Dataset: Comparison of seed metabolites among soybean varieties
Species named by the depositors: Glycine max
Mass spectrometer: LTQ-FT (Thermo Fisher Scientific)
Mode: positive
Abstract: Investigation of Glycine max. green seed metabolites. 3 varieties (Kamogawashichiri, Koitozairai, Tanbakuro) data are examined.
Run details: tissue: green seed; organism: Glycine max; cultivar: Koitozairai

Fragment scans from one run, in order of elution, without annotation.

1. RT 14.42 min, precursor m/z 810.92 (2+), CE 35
strong (>30%): 679.88 680.54 736.40 737.02 1164.66
medium (5-30%): 666.19 722.70 737.66 788.12 1165.56

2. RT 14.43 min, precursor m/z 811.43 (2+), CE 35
strong (>30%): 680.13 736.66
medium (5-30%): 666.22 681.15 722.72 737.59 788.11 1065.57 1164.57 1165.60

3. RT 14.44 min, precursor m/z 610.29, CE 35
strong (>30%): 397.33 448.29
medium (5-30%): 195.20 365.20 368.17 398.27 436.29 449.31 577.36 578.34

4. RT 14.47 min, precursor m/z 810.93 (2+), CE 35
strong (>30%): 666.07 680.11 722.67 736.46 737.11 1164.54
medium (5-30%): 680.89 788.26 1065.48 1165.56

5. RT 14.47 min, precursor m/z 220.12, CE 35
strong (>30%): 90.03 175.23 202.16
medium (5-30%): 174.16 184.11 203.18
weak (<5%): 72.08 116.05 185.11 204.06

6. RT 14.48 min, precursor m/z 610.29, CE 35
strong (>30%): 397.23 448.27
medium (5-30%): 195.16 365.23 368.22 398.33 436.26 449.30 577.32 578.45

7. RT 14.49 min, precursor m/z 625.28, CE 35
strong (>30%): 413.18 607.32 608.33
medium (5-30%): 381.27 395.20 396.18 411.50 414.23 593.44
weak (<5%): 363.30

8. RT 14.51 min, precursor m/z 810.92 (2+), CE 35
strong (>30%): 736.67
medium (5-30%): 666.10 679.87 680.58 722.68 737.46 788.25 1164.62 1165.65 1221.71

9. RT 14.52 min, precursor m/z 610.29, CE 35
strong (>30%): 397.27 448.28
medium (5-30%): 195.13 365.23 368.14 398.28 436.16 449.29 577.29 578.35

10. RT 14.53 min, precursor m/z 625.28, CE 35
strong (>30%): 413.27 607.36 608.39
medium (5-30%): 195.09 381.38 395.44 411.32 414.41 448.26 593.44

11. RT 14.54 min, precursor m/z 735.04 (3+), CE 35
strong (>30%): 680.56 804.80 845.57
medium (5-30%): 596.42 597.70 671.22 844.33 894.55 1044.85 1045.64

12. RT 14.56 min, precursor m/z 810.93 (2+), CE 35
strong (>30%): 680.08 736.64
medium (5-30%): 666.71 680.99 722.73 727.97 737.52 788.17 1065.56 1164.62

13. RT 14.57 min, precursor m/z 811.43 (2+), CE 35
strong (>30%): 680.06 736.66
medium (5-30%): 666.18 681.13 722.68 737.59 788.01 1164.56 1165.54 1221.68

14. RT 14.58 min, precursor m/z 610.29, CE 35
strong (>30%): 397.32 448.29
medium (5-30%): 195.08 236.19 365.26 368.20 398.32 436.21 449.29 577.33

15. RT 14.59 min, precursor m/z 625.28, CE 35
strong (>30%): 413.29 607.32 608.35
medium (5-30%): 381.24 395.33 414.27 593.34 594.46
weak (<5%): 195.23 411.25

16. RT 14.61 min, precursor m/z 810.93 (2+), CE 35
strong (>30%): 679.85 680.58 736.61
medium (5-30%): 666.07 722.67 737.58 788.11 1065.49 1164.61 1165.61

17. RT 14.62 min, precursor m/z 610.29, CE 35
strong (>30%): 397.26 448.23
medium (5-30%): 195.21 365.21 368.26 396.49 398.30 436.12 449.29 577.31

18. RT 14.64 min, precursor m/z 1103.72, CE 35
strong (>30%): 665.32 666.28 1043.41
medium (5-30%): 485.29 647.37 892.11 893.23 1044.48 1083.64 1084.50

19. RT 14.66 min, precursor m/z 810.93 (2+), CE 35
strong (>30%): 680.17 736.36 737.12
medium (5-30%): 666.09 722.50 788.18 793.34 1164.55 1165.57 1221.65

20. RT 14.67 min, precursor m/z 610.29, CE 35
strong (>30%): 397.35 448.23
medium (5-30%): 195.07 236.26 365.24 368.32 398.34 436.23 449.29 577.32

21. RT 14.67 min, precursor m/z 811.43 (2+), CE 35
strong (>30%): 680.12 736.67
medium (5-30%): 666.15 681.12 723.11 737.58 788.17 1065.52 1164.63 1165.62

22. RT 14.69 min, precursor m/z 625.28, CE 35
strong (>30%): 413.29 607.40 608.42
medium (5-30%): 195.15 381.26 395.42 411.28 414.35 593.39 606.76

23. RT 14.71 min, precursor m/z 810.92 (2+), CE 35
strong (>30%): 680.10 736.39 737.10
medium (5-30%): 666.16 681.03 722.46 788.18 1164.57 1165.55 1221.68

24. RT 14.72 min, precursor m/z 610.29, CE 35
strong (>30%): 397.21 448.24
medium (5-30%): 195.17 236.21 365.30 398.33 436.19 449.27 577.29 578.34

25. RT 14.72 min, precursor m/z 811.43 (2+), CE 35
strong (>30%): 680.11 736.39 737.11
medium (5-30%): 666.18 681.13 722.69 788.22 793.26 1164.65 1165.59

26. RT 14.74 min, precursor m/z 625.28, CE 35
strong (>30%): 413.29 607.30 608.36
medium (5-30%): 195.18 395.27 396.32 411.38 414.26 593.38
weak (<5%): 381.40

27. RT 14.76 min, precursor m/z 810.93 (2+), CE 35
strong (>30%): 666.03 680.07 736.36 737.05 1164.57
medium (5-30%): 680.93 722.68 788.24 1065.51 1165.59

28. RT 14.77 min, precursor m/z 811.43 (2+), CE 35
strong (>30%): 679.86 680.58 736.38 737.09
medium (5-30%): 666.13 722.65 788.13 1164.54 1165.55 1221.66

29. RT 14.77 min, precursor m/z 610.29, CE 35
strong (>30%): 397.25 448.30
medium (5-30%): 195.11 236.21 365.27 368.24 398.29 436.25 449.32 577.33

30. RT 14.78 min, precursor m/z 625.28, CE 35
strong (>30%): 413.31 607.35 608.39
medium (5-30%): 195.20 395.28 414.41 593.41
weak (<5%): 381.29 396.35 411.39

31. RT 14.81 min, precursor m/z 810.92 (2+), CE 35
strong (>30%): 679.84 680.61 736.63
medium (5-30%): 665.86 666.60 722.64 737.53 788.12 1164.62 1165.56

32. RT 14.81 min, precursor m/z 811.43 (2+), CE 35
strong (>30%): 679.84 680.49 736.59
medium (5-30%): 666.10 722.40 723.14 737.69 788.17 1065.51 1164.58

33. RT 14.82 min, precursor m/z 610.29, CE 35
strong (>30%): 397.20 448.29
medium (5-30%): 195.21 365.18 368.12 398.26 436.14 449.29 577.37 578.33

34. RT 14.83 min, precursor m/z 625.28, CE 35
strong (>30%): 413.27 607.32 608.39
medium (5-30%): 381.31 395.29 411.41 414.29 450.20 593.32 594.30

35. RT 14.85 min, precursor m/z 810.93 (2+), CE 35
strong (>30%): 679.85 680.56 736.59
medium (5-30%): 666.09 722.70 737.57 787.91 793.31 1164.60 1165.65

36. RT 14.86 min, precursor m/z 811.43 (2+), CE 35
strong (>30%): 680.05 736.38 737.09
medium (5-30%): 666.12 681.14 787.94 788.58 793.58 1065.46 1164.56

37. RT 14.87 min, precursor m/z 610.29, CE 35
strong (>30%): 397.21 398.34 448.31
medium (5-30%): 195.13 365.23 368.41 436.32 449.28 577.36 578.31

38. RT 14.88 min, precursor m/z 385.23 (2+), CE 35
strong (>30%): 557.31
medium (5-30%): 185.14 213.15 558.35
weak (<5%): 186.23 214.21 429.33 539.39 559.42 670.41

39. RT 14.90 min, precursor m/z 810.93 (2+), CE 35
strong (>30%): 680.15 736.62
medium (5-30%): 665.99 666.61 681.03 722.68 737.59 788.15 1164.60 1165.70

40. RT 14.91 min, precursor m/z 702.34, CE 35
strong (>30%): 373.18
medium (5-30%): 226.13 374.30 474.25 684.33 685.39
weak (<5%): 276.18 356.24 475.41 555.14

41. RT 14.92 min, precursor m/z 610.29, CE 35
strong (>30%): 397.33 448.30
medium (5-30%): 195.11 236.30 365.23 368.30 398.31 436.25 449.33 577.37

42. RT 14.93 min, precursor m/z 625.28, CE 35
strong (>30%): 413.27 607.37 608.43
medium (5-30%): 195.18 381.33 395.40 411.31 412.57 414.32 593.21

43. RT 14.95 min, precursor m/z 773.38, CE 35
strong (>30%): 373.20
medium (5-30%): 226.23 356.34 374.36 474.34 626.41 755.36
weak (<5%): 258.31 738.27 756.37

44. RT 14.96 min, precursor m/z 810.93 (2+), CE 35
strong (>30%): 680.12 736.66
medium (5-30%): 666.58 681.08 722.69 737.59 788.60 793.18 1164.54 1165.56

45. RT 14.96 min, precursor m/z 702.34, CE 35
strong (>30%): 373.27
medium (5-30%): 226.10 356.27 374.32 474.30 684.34 685.37
weak (<5%): 258.19 475.38 555.24

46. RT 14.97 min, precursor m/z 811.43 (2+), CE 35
strong (>30%): 680.06 736.32 737.11
medium (5-30%): 666.11 680.87 722.63 788.22 1164.60 1165.63 1221.68

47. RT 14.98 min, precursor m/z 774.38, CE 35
strong (>30%): 373.24
medium (5-30%): 356.27 374.23 474.35 626.38 755.28
weak (<5%): 226.19 258.24 375.31 756.38

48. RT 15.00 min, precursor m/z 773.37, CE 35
strong (>30%): 373.25
medium (5-30%): 226.17 356.22 374.35 474.34 626.23 755.34
weak (<5%): 258.19 608.32 756.34

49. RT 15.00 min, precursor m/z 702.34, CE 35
strong (>30%): 373.22
medium (5-30%): 226.24 356.23 374.28 474.27 684.32 685.31
weak (<5%): 258.24 475.45 555.18

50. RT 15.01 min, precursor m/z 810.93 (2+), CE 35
strong (>30%): 679.84 680.55 736.62
medium (5-30%): 665.97 666.58 723.15 737.62 787.96 1164.66 1165.58

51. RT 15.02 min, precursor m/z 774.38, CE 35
strong (>30%): 373.23
medium (5-30%): 356.24 374.23 474.31 755.34
weak (<5%): 226.20 258.12 375.26 626.35 756.33

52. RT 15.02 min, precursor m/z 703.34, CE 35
strong (>30%): 373.21
medium (5-30%): 226.24 356.21 374.23 474.32 684.29
weak (<5%): 258.17 475.40 555.30 685.26

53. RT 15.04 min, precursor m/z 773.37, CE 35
strong (>30%): 373.23
medium (5-30%): 226.09 356.13 374.32 474.35 626.30 755.36
weak (<5%): 258.24 627.36 756.42

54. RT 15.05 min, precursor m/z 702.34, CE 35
strong (>30%): 373.26
medium (5-30%): 226.23 374.38 474.33 684.36 685.31
weak (<5%): 356.29 475.40 555.21

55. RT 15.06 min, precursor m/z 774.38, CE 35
strong (>30%): 373.22
medium (5-30%): 356.22 374.23 474.30 626.24 755.32
weak (<5%): 226.16 258.15 375.26 756.29

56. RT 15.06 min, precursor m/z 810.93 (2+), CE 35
strong (>30%): 679.80 736.69
medium (5-30%): 665.88 680.42 681.06 722.90 737.64 787.84 788.56 1164.61

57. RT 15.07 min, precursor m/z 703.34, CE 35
strong (>30%): 373.22
medium (5-30%): 226.23 374.26 474.33 684.43 685.33
weak (<5%): 258.22 356.31 555.25

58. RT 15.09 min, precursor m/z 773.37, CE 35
strong (>30%): 373.25
medium (5-30%): 356.31 374.29 474.34 626.27 755.35
weak (<5%): 226.15 258.26 627.33 756.46

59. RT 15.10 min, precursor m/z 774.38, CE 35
strong (>30%): 373.27
medium (5-30%): 226.19 374.34 474.27 626.26 755.30
weak (<5%): 258.15 356.32 627.28 756.32

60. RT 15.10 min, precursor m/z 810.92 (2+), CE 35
strong (>30%): 666.06 680.13 736.41 737.09 1164.66
medium (5-30%): 681.10 722.43 723.04 788.21 1165.62

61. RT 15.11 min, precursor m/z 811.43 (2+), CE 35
strong (>30%): 680.57 736.62
medium (5-30%): 666.08 679.92 722.69 737.57 788.19 1164.58 1165.58 1221.63

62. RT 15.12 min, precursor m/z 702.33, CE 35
strong (>30%): 373.24
medium (5-30%): 226.10 227.20 374.28 474.25 548.11 555.40 684.28 685.39
weak (<5%): 330.23

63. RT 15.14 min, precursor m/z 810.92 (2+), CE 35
strong (>30%): 680.09 736.64
medium (5-30%): 665.88 681.12 722.64 737.60 788.22 793.24 1164.57 1165.64

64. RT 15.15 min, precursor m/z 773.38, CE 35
strong (>30%): 373.33
medium (5-30%): 226.15 356.27 374.29 474.37 755.43 756.38
weak (<5%): 607.87 753.19 758.37

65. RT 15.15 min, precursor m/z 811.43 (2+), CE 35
strong (>30%): 679.77 680.56 736.65
medium (5-30%): 666.18 722.61 737.59 788.62 1065.51 1164.60 1165.62

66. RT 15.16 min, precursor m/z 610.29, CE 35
strong (>30%): 397.30 448.31
medium (5-30%): 195.17 365.25 368.18 398.29 436.18 449.27 577.32 578.35

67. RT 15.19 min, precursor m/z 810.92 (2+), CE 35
strong (>30%): 680.10 736.68
medium (5-30%): 666.12 681.10 722.64 737.58 788.16 1065.53 1164.56 1165.62

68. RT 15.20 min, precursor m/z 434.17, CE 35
strong (>30%): 128.09
weak (<5%): 129.12 287.22 397.16 415.23

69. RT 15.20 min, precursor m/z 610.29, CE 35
strong (>30%): 397.34 448.29
medium (5-30%): 195.14 365.28 396.69 398.30 436.24 449.33 577.35 578.35

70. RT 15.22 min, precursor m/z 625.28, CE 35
strong (>30%): 413.28 607.38
medium (5-30%): 381.24 395.25 411.26 414.41 593.38 594.37 608.40
weak (<5%): 609.28

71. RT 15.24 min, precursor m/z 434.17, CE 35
strong (>30%): 128.07
medium (5-30%): 129.05
weak (<5%): 287.14 415.27

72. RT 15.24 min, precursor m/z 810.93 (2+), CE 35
strong (>30%): 679.81 680.50 736.63
medium (5-30%): 665.78 666.58 722.70 737.44 788.55 1164.61 1165.62

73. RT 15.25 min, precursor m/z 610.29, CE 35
strong (>30%): 397.19 448.27
medium (5-30%): 195.12 236.16 365.28 368.29 398.30 436.17 449.28 577.27

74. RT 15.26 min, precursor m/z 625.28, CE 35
strong (>30%): 413.26 607.31 608.28
medium (5-30%): 381.24 395.34 396.44 411.40 414.32 593.38
weak (<5%): 594.29

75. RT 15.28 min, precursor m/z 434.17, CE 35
strong (>30%): 128.19
medium (5-30%): 129.19

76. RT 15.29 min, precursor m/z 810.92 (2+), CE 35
strong (>30%): 680.10 736.35 737.21
medium (5-30%): 666.07 681.07 722.74 788.20 1164.59 1165.60 1221.60

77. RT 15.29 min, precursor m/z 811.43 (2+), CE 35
strong (>30%): 680.10 736.63
medium (5-30%): 666.13 681.16 722.65 737.54 788.58 1164.59 1165.58 1221.67

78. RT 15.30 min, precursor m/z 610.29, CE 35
strong (>30%): 397.30 448.28
medium (5-30%): 195.21 365.38 396.49 398.36 436.22 449.27 577.33 578.36

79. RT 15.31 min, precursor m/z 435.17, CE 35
strong (>30%): 128.17
medium (5-30%): 129.16

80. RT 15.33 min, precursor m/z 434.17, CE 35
strong (>30%): 128.11
medium (5-30%): 129.13

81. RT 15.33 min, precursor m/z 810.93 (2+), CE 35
strong (>30%): 666.13 679.87 680.57 736.34 737.14 1164.66
medium (5-30%): 722.42 723.15 787.93 1165.61

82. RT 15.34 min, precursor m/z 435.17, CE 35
strong (>30%): 128.08
medium (5-30%): 129.15

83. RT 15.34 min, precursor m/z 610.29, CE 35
strong (>30%): 397.27 448.28
medium (5-30%): 195.17 236.22 365.37 368.26 398.38 436.30 449.28 577.35

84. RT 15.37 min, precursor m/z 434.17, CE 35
strong (>30%): 128.06
medium (5-30%): 129.19
weak (<5%): 416.29

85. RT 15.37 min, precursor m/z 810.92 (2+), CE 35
strong (>30%): 680.13 736.43 737.23
medium (5-30%): 666.08 681.08 722.66 788.14 1164.54 1165.61 1221.58

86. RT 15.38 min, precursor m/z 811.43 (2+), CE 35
strong (>30%): 679.83 680.61 736.64
medium (5-30%): 665.82 722.69 737.55 787.89 788.61 1164.52 1165.63

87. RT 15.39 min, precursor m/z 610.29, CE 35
strong (>30%): 397.28 448.29
medium (5-30%): 195.23 365.23 368.24 396.53 398.29 436.23 449.29 577.35

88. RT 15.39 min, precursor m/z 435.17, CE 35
strong (>30%): 128.11
medium (5-30%): 129.17 287.24

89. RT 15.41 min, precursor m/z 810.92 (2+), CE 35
strong (>30%): 679.90 736.64
medium (5-30%): 666.14 680.52 722.65 737.68 788.11 1065.48 1164.60 1165.60

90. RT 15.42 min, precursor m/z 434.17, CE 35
strong (>30%): 128.11
medium (5-30%): 129.10 287.24
weak (<5%): 288.34 415.28 416.25

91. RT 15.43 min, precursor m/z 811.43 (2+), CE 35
strong (>30%): 680.07 736.61 737.56
medium (5-30%): 665.77 666.58 722.63 787.87 788.51 1164.58 1165.70

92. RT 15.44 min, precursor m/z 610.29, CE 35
strong (>30%): 397.23 448.29
medium (5-30%): 195.11 236.26 365.31 368.22 398.37 436.25 449.28 577.37

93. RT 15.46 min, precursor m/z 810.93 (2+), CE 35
strong (>30%): 680.08 736.39 737.08 1164.56
medium (5-30%): 665.87 722.60 787.94 788.76 793.20 1165.67

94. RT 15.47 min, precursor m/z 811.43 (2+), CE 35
strong (>30%): 680.15 736.38 737.10 1164.64
medium (5-30%): 666.12 681.06 722.64 788.14 793.29 1065.60

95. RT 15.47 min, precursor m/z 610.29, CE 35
strong (>30%): 397.30 448.29
medium (5-30%): 195.07 365.41 396.50 398.31 436.22 449.33 577.41 578.36

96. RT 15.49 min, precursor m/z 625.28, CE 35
strong (>30%): 413.24 607.28 608.30
medium (5-30%): 381.23 395.37 411.27 412.39 414.35 593.39
weak (<5%): 509.27

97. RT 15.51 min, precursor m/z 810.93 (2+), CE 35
strong (>30%): 680.05 736.45 737.11 1164.56
medium (5-30%): 665.86 666.65 681.04 787.91 788.65 1165.55

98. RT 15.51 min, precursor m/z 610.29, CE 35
strong (>30%): 397.31 448.23
medium (5-30%): 195.10 236.27 365.28 396.58 398.35 436.26 449.26 577.30

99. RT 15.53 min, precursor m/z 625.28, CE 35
strong (>30%): 413.22 607.32 608.37
medium (5-30%): 381.24 382.39 395.26 411.46 414.32 509.21 593.45

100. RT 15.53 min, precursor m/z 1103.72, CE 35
strong (>30%): 665.30 666.43 1043.61
medium (5-30%): 485.46 647.30 667.45 892.44 1044.49 1083.63 1084.67
